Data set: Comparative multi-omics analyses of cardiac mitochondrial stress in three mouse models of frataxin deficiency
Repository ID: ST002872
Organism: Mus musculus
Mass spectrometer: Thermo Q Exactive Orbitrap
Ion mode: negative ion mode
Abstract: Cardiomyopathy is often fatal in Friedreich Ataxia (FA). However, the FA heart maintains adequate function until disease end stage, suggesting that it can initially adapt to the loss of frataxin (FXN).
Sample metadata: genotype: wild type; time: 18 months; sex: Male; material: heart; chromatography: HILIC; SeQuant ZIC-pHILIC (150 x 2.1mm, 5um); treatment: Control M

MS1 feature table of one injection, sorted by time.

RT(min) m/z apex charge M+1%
2.13 241.217 7.3e4 - -
2.13 274.980 4.5e4 - -
2.13 177.032 3.6e4 - -
2.13 225.186 3.2e4 - -
2.13 319.228 2.4e4 - -
2.13 108.974 1.9e4 - -
2.15 225.062 9.8e4 - -
2.15 149.988 6.8e4 - -
2.15 297.243 5.2e4 - -
2.15 269.212 5.0e4 - -
2.15 277.144 4.0e4 - -
2.15 223.134 2.6e4 - -
2.15 507.272 2.5e4 - -
2.15 559.336 2.3e4 - -
2.15 145.041 2.2e4 - -
2.15 247.170 2.1e4 - -
2.15 143.054 2.0e4 - -
2.15 271.191 1.8e4 - -
2.17 237.149 7.7e4 - -
2.17 138.031 5.1e4 - -
2.17 295.228 4.5e4 - -
2.17 585.353 2.6e4 - -
2.17 171.041 2.5e4 - -
2.17 229.181 2.3e4 - -
2.17 689.360 2.0e4 - -
2.17 83.014 1.7e4 - -
2.19 626.345 1.1e5 1 42
2.19 213.186 7.1e4 - -
2.19 233.046 3.9e4 - -
2.19 121.041 3.8e4 - -
2.19 215.165 3.4e4 - -
2.19 604.360 2.5e4 - -
2.19 309.171 2.4e4 - -
2.19 175.051 2.2e4 - -
2.19 645.333 2.1e4 - -
2.19 317.197 1.9e4 - -
2.19 198.077 1.7e4 - -
2.19 199.097 1.6e4 - -
2.21 584.356 3.8e4 - -
2.21 319.158 2.5e4 - -
2.21 601.308 1.9e4 - -
2.21 293.212 1.8e4 - -
2.21 569.365 1.7e4 - -
2.24 241.181 3.7e4 - -
2.24 560.329 2.2e4 - -
2.26 558.333 6.4e4 - -
2.26 554.301 5.1e4 - -
2.26 405.228 4.1e4 - -
2.26 109.008 3.8e4 - -
2.26 271.228 3.1e4 - -
2.26 239.165 2.7e4 - -
2.26 517.286 2.6e4 - -
2.26 177.048 2.2e4 - -
2.26 183.041 1.9e4 - -
2.28 274.112 9.0e4 - -
2.28 197.154 6.2e4 - -
2.28 603.349 6.0e4 - -
2.28 473.260 3.1e4 - -
2.28 217.035 2.3e4 - -
2.28 125.900 2.2e4 - -
2.28 144.981 1.8e4 - -
2.28 409.235 1.8e4 - -
2.28 126.970 1.7e4 - -
2.28 557.281 1.7e4 - -
2.28 151.021 1.4e4 - -
2.30 556.324 8.2e4 - -
2.30 185.154 6.6e4 - -
2.30 568.361 6.1e4 - -
2.30 109.008 3.6e4 - -
2.30 201.149 3.1e4 - -
2.30 231.160 2.4e4 - -
2.30 244.138 2.2e4 - -
2.30 481.312 2.0e4 - -
2.30 159.102 1.6e4 - -
2.32 195.139 3.5e4 - -
2.32 279.973 2.3e4 - -
2.32 183.066 1.7e4 - -
2.32 239.067 1.6e4 - -
2.34 209.118 1.4e5 - -
2.34 540.330 1.2e5 1 29
2.34 557.320 5.9e4 - -
2.34 251.129 3.1e4 - -
2.34 230.997 2.7e4 - -
2.34 429.233 2.4e4 - -
2.34 277.976 2.4e4 - -
2.34 564.330 2.0e4 - -
2.34 580.324 1.8e4 - -
2.34 555.305 1.6e4 - -
2.34 537.331 1.4e4 - -
2.34 636.349 1.4e4 - -
2.34 113.027 1.4e4 - -
2.36 480.310 8.7e4 - -
2.36 255.010 4.0e4 - -
2.36 121.041 3.5e4 - -
2.36 524.277 2.9e4 - -
2.36 192.103 2.2e4 - -
2.36 193.123 2.0e4 - -
2.36 125.061 1.7e4 - -
2.36 163.113 1.6e4 - -
2.36 281.175 1.5e4 - -
